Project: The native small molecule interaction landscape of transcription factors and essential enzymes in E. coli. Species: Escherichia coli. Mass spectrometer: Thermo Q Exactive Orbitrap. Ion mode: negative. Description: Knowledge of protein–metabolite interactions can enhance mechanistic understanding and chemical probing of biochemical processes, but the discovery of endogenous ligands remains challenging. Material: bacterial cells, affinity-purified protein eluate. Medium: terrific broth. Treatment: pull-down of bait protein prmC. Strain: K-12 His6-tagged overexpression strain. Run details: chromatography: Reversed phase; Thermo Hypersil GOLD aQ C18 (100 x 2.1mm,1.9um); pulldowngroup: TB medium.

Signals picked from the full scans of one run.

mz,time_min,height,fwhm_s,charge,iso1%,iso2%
295.227,0.15,1.0e4,21,-,-,-
239.165,0.25,1.3e4,22,-,-,-
244.985,0.25,1.0e4,22,-,-,-
109.039,0.25,8.9e3,6,-,-,-
426.836,0.30,1.1e4,10,-,-,-
120.080,0.32,1.1e4,39,-,-,-
135.080,0.32,1.0e4,22,-,-,-
198.076,0.34,1.1e4,32,-,-,-
157.068,0.34,8.4e3,17,-,-,-
130.094,0.36,1.2e4,17,-,-,-
243.870,0.36,1.1e4,23,-,-,-
200.092,0.38,1.3e4,33,-,-,-
221.118,0.38,1.3e4,44,-,-,-
313.165,0.38,1.1e4,15,-,-,-
129.037,0.38,1.1e4,23,-,-,-
201.131,0.40,1.0e4,10,-,-,-
271.155,0.40,9.1e3,10,-,-,-
123.027,0.40,8.9e3,12,-,-,-
452.816,0.42,1.6e4,21,-,-,-
225.076,0.42,1.2e4,15,-,-,-
360.865,0.42,8.3e3,8,-,-,-
121.069,0.47,1.1e4,15,-,-,-
269.103,0.47,1.0e4,24,-,-,-
160.909,0.47,8.5e3,12,-,-,-
270.904,0.49,1.4e4,28,-,-,-
348.866,0.49,1.2e4,35,-,-,-
134.060,0.49,1.1e4,27,-,-,-
223.097,0.51,1.4e4,42,-,-,-
282.948,0.53,1.5e4,45,-,-,-
166.039,0.53,1.1e4,9,-,-,-
144.102,0.53,9.4e3,22,-,-,-
147.044,0.55,1.3e4,19,-,-,-
180.066,0.55,9.5e3,13,-,-,-
440.860,0.55,9.3e3,8,-,-,-
147.029,0.58,1.9e4,14,-,-,-
194.977,0.58,1.6e4,32,-,-,-
233.924,0.58,9.6e3,13,-,-,-
200.136,0.58,9.4e3,32,-,-,-
439.790,0.60,1.0e4,18,-,-,-
265.144,0.60,1.0e4,6,-,-,-
196.082,0.62,1.7e4,46,-,-,-
239.165,0.62,1.0e4,17,-,-,-
132.922,0.64,1.2e4,21,-,-,-
132.065,0.66,1.4e4,37,-,-,-
201.131,0.68,1.2e4,15,-,-,-
181.122,0.68,1.1e4,23,-,-,-
298.247,0.68,1.1e4,40,-,-,-
168.019,0.68,1.0e4,14,-,-,-
237.149,0.68,9.6e3,10,-,-,-
294.831,0.70,2.6e4,42,-,-,-
368.870,0.70,1.6e4,44,-,-,-
177.902,0.70,1.4e4,17,-,-,-
107.049,0.70,1.2e4,44,-,-,-
194.977,0.73,1.5e4,6,-,-,-
130.094,0.73,1.1e4,15,-,-,-
337.813,0.73,8.0e3,15,-,-,-
216.033,0.75,1.2e4,22,-,-,-
313.078,0.75,8.4e3,14,-,-,-
216.853,0.77,8.0e4,46,-,-,-
161.912,0.77,6.5e4,49,-,-,-
286.002,0.77,2.2e4,32,-,-,-
146.992,0.77,2.0e4,19,-,-,-
116.024,0.77,1.2e4,9,-,-,-
214.152,0.77,1.2e4,36,-,-,-
283.118,0.77,1.1e4,15,-,-,-
311.222,0.79,1.2e4,8,-,-,-
267.160,0.79,8.9e3,18,-,-,-
283.228,0.79,8.8e3,15,-,-,-
265.144,0.81,1.1e4,5,-,-,-
336.815,0.81,1.0e4,21,-,-,-
144.990,0.81,9.3e3,13,-,-,-
284.867,0.83,1.7e4,35,-,-,-
281.139,0.83,1.4e4,42,-,-,-
244.985,0.83,1.1e4,16,-,-,-
172.974,0.83,1.0e4,6,-,-,-
311.295,0.83,1.0e4,8,-,-,-
269.103,0.83,1.0e4,8,-,-,-
1281.970,0.83,8.7e3,9,-,-,-
241.976,0.85,3.7e4,24,-,-,-
168.102,0.85,1.0e4,18,-,-,-
208.934,0.88,1.3e5,8,-,-,-
313.150,0.90,1.0e5,4,-,-,-
135.065,0.90,9.6e4,5,-,-,-
169.031,0.90,8.2e4,5,-,-,-
172.060,0.90,3.8e4,10,-,-,-
241.071,0.90,3.6e4,6,-,-,-
145.013,0.92,1.3e5,4,-,-,-
245.066,0.92,1.1e5,5,-,-,-
233.066,0.92,1.1e5,6,-,-,-
274.887,0.92,1.0e5,4,-,-,-
229.071,0.92,9.9e4,6,-,-,-
309.119,0.92,9.8e4,6,-,-,-
353.145,0.92,9.3e4,6,-,-,-
283.059,0.92,8.8e4,5,-,-,-
124.039,0.92,8.6e4,7,-,-,-
325.150,0.92,8.5e4,5,-,-,-
201.053,0.92,8.4e4,6,-,-,-
157.013,0.92,7.7e4,4,-,-,-
200.055,0.92,6.5e4,6,-,-,-
154.050,0.92,6.4e4,5,-,-,-
355.161,0.92,6.4e4,5,-,-,-
105.018,0.92,6.3e4,6,-,-,-
169.013,0.92,5.5e4,5,-,-,-
140.070,0.92,4.5e4,6,-,-,-
228.087,0.92,3.8e4,5,-,-,-
128.009,0.92,2.9e4,6,-,-,-
188.100,0.92,2.9e4,11,-,-,-
230.103,0.98,1.1e5,4,-,-,-
216.087,0.98,9.3e4,7,-,-,-
201.076,1.00,1.4e5,5,-,-,-
295.140,1.00,1.2e5,6,-,-,-
169.050,1.00,1.1e5,5,-,-,-
159.102,1.00,1.1e5,6,-,-,-
209.045,1.00,9.1e4,6,-,-,-
293.124,1.00,9.0e4,5,-,-,-
248.973,1.00,8.7e4,6,-,-,-
111.007,1.00,8.4e4,10,-,-,-
147.065,1.00,7.9e4,4,-,-,-
127.896,1.02,1.4e5,5,-,-,-
243.160,1.04,1.3e5,7,-,-,-
269.958,1.21,1.0e5,11,-,-,-
295.404,1.23,1.3e5,8,-,-,-
384.875,1.23,1.3e5,16,-,-,-
336.891,1.23,1.2e5,14,-,-,-
198.936,1.23,1.2e5,31,-,-,-
199.954,1.23,1.1e5,19,-,-,-
203.986,1.23,1.0e5,13,-,-,-
816.709,1.23,1.0e5,7,-,-,-
420.849,1.23,9.0e4,8,-,-,-
314.885,1.23,7.2e4,9,-,-,-
147.019,1.23,7.1e4,429,-,-,-
323.882,1.25,1.4e5,12,-,-,-
354.859,1.25,1.3e5,13,-,-,-
248.894,1.25,9.8e4,9,-,-,-
145.086,1.25,7.6e4,48,-,-,-
137.891,1.27,1.3e5,17,-,-,-
330.880,1.27,1.2e5,17,-,-,-
147.065,1.27,9.9e4,37,-,-,-
648.772,1.27,9.5e4,12,-,-,-
253.927,1.27,9.0e4,15,-,-,-
233.102,1.27,8.4e4,32,-,-,-
212.986,1.27,7.6e4,9,-,-,-
191.957,1.27,7.6e4,13,-,-,-
489.852,1.31,9.8e4,12,-,-,-
226.931,1.31,7.1e4,14,-,-,-
476.837,1.31,6.3e4,12,-,-,-
159.101,1.31,5.3e4,379,-,-,-
190.943,1.31,4.9e4,17,-,-,-
203.091,1.33,6.0e4,25,-,-,-
135.065,1.35,1.2e5,61,-,-,-
221.102,1.35,1.0e5,31,-,-,-
238.928,1.35,6.4e4,17,-,-,-
163.014,1.35,3.8e4,14,-,-,-
159.893,1.37,6.0e4,40,-,-,-
111.019,1.41,5.1e4,381,-,-,-
456.803,1.41,5.1e4,23,-,-,-
179.091,1.41,4.0e4,8,-,-,-
244.874,1.43,1.0e5,42,-,-,-
390.831,1.43,7.6e4,25,-,-,-
350.838,1.43,4.6e4,28,-,-,-
136.961,1.43,4.4e4,43,-,-,-
959.666,1.45,3.3e4,10,-,-,-
332.895,1.45,3.1e4,12,-,-,-
147.029,1.47,7.2e4,35,-,-,-
149.023,1.47,3.1e4,339,-,-,-
125.899,1.49,1.3e5,23,-,-,-
133.049,1.49,8.4e4,40,-,-,-
217.071,1.49,4.3e4,17,-,-,-
203.055,1.49,3.8e4,25,-,-,-
156.920,1.51,5.7e4,67,-,-,-
229.071,1.51,2.9e4,14,-,-,-
1195.598,1.51,2.8e4,23,-,-,-
275.113,1.51,2.5e4,12,-,-,-
214.108,1.53,1.3e5,18,-,-,-
178.902,1.53,1.3e5,47,-,-,-
215.092,1.53,1.3e5,31,-,-,-
284.867,1.53,8.9e4,37,-,-,-
219.087,1.53,4.5e4,20,-,-,-
289.129,1.53,4.1e4,21,-,-,-
257.102,1.53,3.5e4,31,-,-,-
261.134,1.53,3.4e4,13,-,-,-
138.909,1.53,3.2e4,22,-,-,-
243.087,1.53,2.4e4,14,-,-,-
158.933,1.53,2.2e4,12,-,-,-
190.980,1.53,2.1e4,9,-,-,-
277.129,1.55,1.0e5,24,-,-,-
198.040,1.55,6.4e4,17,-,-,-
245.102,1.55,5.6e4,16,-,-,-
259.118,1.55,4.3e4,22,-,-,-
116.070,1.55,3.8e4,365,-,-,-
214.832,1.55,2.7e4,9,-,-,-
273.098,1.55,2.7e4,10,-,-,-
239.092,1.55,2.0e4,7,-,-,-
170.081,1.57,1.1e5,34,-,-,-
152.034,1.57,4.7e4,31,-,-,-
118.941,1.57,2.7e4,81,-,-,-
126.091,1.59,4.5e4,16,-,-,-
168.029,1.59,2.6e4,21,-,-,-
122.031,1.61,3.0e4,68,-,-,-
162.018,1.67,2.1e4,208,-,-,-
137.034,1.69,2.8e4,55,-,-,-
207.138,1.69,2.4e4,9,-,-,-
299.149,1.69,2.2e4,16,-,-,-
125.034,1.69,2.0e4,226,-,-,-
109.039,1.69,1.8e4,11,-,-,-
325.293,1.73,2.7e4,289,-,-,-
895.368,1.73,2.5e4,13,-,-,-
387.878,1.75,1.8e4,9,-,-,-
873.378,1.75,1.6e4,6,-,-,-
364.906,1.78,1.9e4,5,-,-,-
214.942,1.80,2.0e4,23,-,-,-
125.899,1.84,2.8e4,15,-,-,-
306.859,1.84,2.4e4,87,-,-,-
165.091,1.84,1.6e4,88,-,-,-
215.009,1.84,1.3e4,9,-,-,-
131.053,1.86,2.0e4,230,-,-,-
174.949,1.88,2.0e4,201,-,-,-
640.779,1.90,2.7e4,23,-,-,-
693.761,1.92,4.4e4,14,-,-,-
946.663,1.92,3.5e4,22,-,-,-
779.729,1.92,2.3e4,10,-,-,-
799.725,1.92,2.0e4,15,-,-,-
238.928,1.92,1.5e4,8,-,-,-
109.039,1.92,1.4e4,36,-,-,-
284.898,1.95,5.5e4,24,-,-,-
408.854,1.95,5.1e4,28,-,-,-
673.765,1.95,3.2e4,19,-,-,-
734.734,1.95,3.2e4,28,-,-,-
375.868,1.95,3.1e4,20,-,-,-
726.747,1.95,3.1e4,14,-,-,-
346.852,1.95,2.5e4,111,-,-,-
746.745,1.95,2.5e4,18,-,-,-
832.710,1.95,2.2e4,8,-,-,-
852.708,1.95,2.2e4,6,-,-,-
1052.626,1.95,1.6e4,14,-,-,-
456.834,1.97,6.9e4,38,-,-,-
355.872,1.97,2.3e4,22,-,-,-
416.841,1.99,1.3e5,31,-,-,-
182.930,1.99,6.7e4,29,-,-,-
620.783,1.99,3.0e4,22,-,-,-
281.878,1.99,2.9e4,93,-,-,-
567.801,1.99,2.4e4,23,-,-,-
246.903,1.99,2.3e4,20,-,-,-
378.864,1.99,2.2e4,38,-,-,-
180.931,1.99,1.7e4,14,-,-,-
288.895,1.99,1.6e4,24,-,-,-
138.940,2.01,8.8e4,29,-,-,-
200.941,2.01,4.3e4,36,-,-,-
840.698,2.01,4.1e4,28,-,-,-
272.900,2.01,3.0e4,26,-,-,-
330.308,2.01,1.7e4,165,-,-,-
326.851,2.01,1.7e4,24,-,-,-
116.024,2.01,1.3e4,17,-,-,-
312.893,2.03,2.5e4,26,-,-,-
206.928,2.05,3.0e4,28,-,-,-
280.880,2.05,2.7e4,88,-,-,-
856.671,2.05,1.9e4,22,-,-,-
220.886,2.05,1.9e4,24,-,-,-
701.749,2.05,1.6e4,9,-,-,-
962.636,2.05,1.4e4,18,-,-,-
644.744,2.05,1.3e4,17,-,-,-
160.948,2.07,3.0e4,38,-,-,-
260.879,2.07,2.4e4,23,-,-,-
484.829,2.07,1.5e4,35,-,-,-
250.144,2.07,1.4e4,36,-,-,-
167.037,2.07,1.3e4,5,-,-,-
356.000,2.07,1.3e4,45,-,-,-
247.170,2.07,1.3e4,35,-,-,-
522.805,2.09,5.6e4,45,-,-,-
432.815,2.09,1.8e4,32,-,-,-
189.127,2.09,1.7e4,109,-,-,-
418.857,2.09,1.6e4,27,-,-,-
120.080,2.09,1.1e4,13,-,-,-
116.958,2.12,7.7e4,45,-,-,-
562.798,2.12,4.7e4,42,-,-,-
668.763,2.12,2.5e4,31,-,-,-
184.946,2.12,1.3e4,8,-,-,-
402.006,2.12,1.3e4,10,-,-,-
774.726,2.12,1.0e4,14,-,-,-
628.770,2.14,5.6e4,29,-,-,-
270.215,2.14,1.6e4,133,-,-,-
269.175,2.14,1.3e4,12,-,-,-
175.024,2.14,1.1e4,19,-,-,-
142.899,2.14,1.1e4,27,-,-,-
225.185,2.16,1.7e4,165,-,-,-
207.102,2.18,1.9e4,138,-,-,-
366.843,2.18,1.5e4,23,-,-,-
134.023,2.18,1.2e4,24,-,-,-
538.779,2.20,1.4e4,19,-,-,-
214.942,2.20,1.4e4,10,-,-,-
214.908,2.22,3.0e4,81,-,-,-
235.118,2.22,1.0e4,8,-,-,-
172.974,2.22,1.0e4,13,-,-,-
192.925,2.24,1.8e4,76,-,-,-
187.115,2.24,1.6e4,94,-,-,-
240.887,2.27,3.8e4,87,-,-,-
242.883,2.27,1.9e4,55,-,-,-
197.902,2.27,1.3e4,9,-,-,-
223.097,2.29,1.3e4,23,-,-,-
186.040,2.29,1.2e4,9,-,-,-
201.149,2.31,1.5e4,92,-,-,-
233.190,2.31,1.3e4,74,-,-,-
297.134,2.31,1.3e4,24,-,-,-
229.071,2.31,1.3e4,24,-,-,-
121.069,2.31,1.1e4,17,-,-,-
214.188,2.31,1.1e4,14,-,-,-
215.905,2.33,4.0e4,81,-,-,-
168.019,2.33,1.2e4,13,-,-,-
151.987,2.35,1.3e4,21,-,-,-
168.102,2.35,1.2e4,17,-,-,-
133.065,2.37,1.3e4,33,-,-,-
120.080,2.37,1.2e4,12,-,-,-
231.175,2.37,1.1e4,8,-,-,-
251.128,2.37,1.1e4,18,-,-,-
242.212,2.37,1.1e4,6,-,-,-
132.065,2.39,1.4e4,65,-,-,-
117.045,2.39,1.4e4,35,-,-,-
116.938,2.39,1.3e4,8,-,-,-
293.175,2.39,1.3e4,35,-,-,-
149.096,2.39,1.1e4,19,-,-,-
224.077,2.42,3.6e4,99,-,-,-
162.076,2.42,2.6e4,292,-,-,-
193.923,2.42,1.7e4,53,-,-,-
131.045,2.42,1.4e4,13,-,-,-
282.947,2.42,1.1e4,15,-,-,-
179.107,2.42,1.1e4,17,-,-,-
355.340,2.44,1.4e4,59,-,-,-
134.046,2.46,2.2e4,22,-,-,-
200.894,2.46,2.0e4,82,-,-,-
270.888,2.46,1.9e4,77,-,-,-
149.933,2.46,1.7e4,62,-,-,-
197.987,2.46,1.1e4,17,-,-,-
321.870,2.48,1.8e4,94,-,-,-
176.894,2.50,1.2e4,10,-,-,-
107.049,2.50,1.1e4,22,-,-,-
270.812,2.52,6.0e4,289,-,-,-
297.047,2.54,1.4e4,26,-,-,-
186.157,2.54,1.2e4,38,-,-,-
157.013,2.54,1.1e4,18,-,-,-
123.055,2.54,1.1e4,21,-,-,-
197.902,2.56,1.4e4,21,-,-,-
234.932,2.56,1.3e4,17,-,-,-
236.173,2.56,1.0e4,8,-,-,-
145.013,2.59,1.3e4,36,-,-,-
129.029,2.59,1.0e4,9,-,-,-
386.845,2.61,1.7e4,83,-,-,-
320.872,2.61,1.4e4,73,-,-,-
134.922,2.61,1.4e4,58,-,-,-
255.087,2.61,1.2e4,21,-,-,-
493.806,2.61,1.1e4,8,-,-,-
109.941,2.61,9.2e3,17,-,-,-
134.046,2.63,2.0e4,17,-,-,-
125.899,2.63,1.6e4,13,-,-,-
172.974,2.63,1.4e4,10,-,-,-
214.188,2.63,1.2e4,29,-,-,-
180.066,2.63,1.2e4,9,-,-,-
196.024,2.63,1.1e4,19,-,-,-
178.071,2.67,5.4e4,83,-,-,-
146.081,2.67,3.3e4,339,-,-,-
130.925,2.67,2.0e4,81,-,-,-
281.139,2.67,1.0e4,17,-,-,-
272.900,2.71,1.1e4,17,-,-,-
664.745,2.71,1.1e4,18,-,-,-
179.107,2.74,1.0e4,9,-,-,-
118.050,2.76,3.3e4,91,-,-,-
269.176,2.76,1.3e4,58,-,-,-
251.128,2.76,1.2e4,10,-,-,-
282.947,2.76,1.2e4,15,-,-,-
123.027,2.76,1.0e4,12,-,-,-
144.054,2.78,1.5e4,28,-,-,-
144.044,2.78,9.1e3,14,-,-,-
558.780,2.80,1.4e4,58,-,-,-
209.154,2.80,1.3e4,47,-,-,-
269.103,2.80,1.1e4,12,-,-,-
125.899,2.82,2.0e4,18,-,-,-
137.096,2.82,1.5e4,67,-,-,-
277.144,2.82,1.0e4,14,-,-,-
134.060,2.84,1.1e4,18,-,-,-
1381.968,2.86,1.5e4,72,-,-,-
168.910,2.86,1.2e4,13,-,-,-
193.107,2.86,1.1e4,18,-,-,-
304.900,2.89,1.3e4,13,-,-,-
134.046,2.91,1.6e4,12,-,-,-
242.212,2.91,1.2e4,26,-,-,-
239.201,2.91,1.2e4,67,-,-,-
157.013,2.91,1.2e4,14,-,-,-
1281.974,2.91,1.2e4,15,-,-,-
286.002,2.93,1.3e4,29,-,-,-
134.023,2.93,1.2e4,19,-,-,-
169.069,2.97,1.6e4,78,-,-,-
196.024,2.97,1.5e4,26,-,-,-
231.175,2.97,1.0e4,27,-,-,-
113.034,3.01,3.2e4,325,-,-,-
148.039,3.01,1.1e4,18,-,-,-
141.029,3.03,1.6e4,83,-,-,-
119.049,3.03,1.3e4,15,-,-,-
186.157,3.03,1.2e4,15,-,-,-
221.117,3.03,1.0e4,9,-,-,-
309.170,3.06,1.2e4,23,-,-,-
186.121,3.08,1.4e4,56,-,-,-
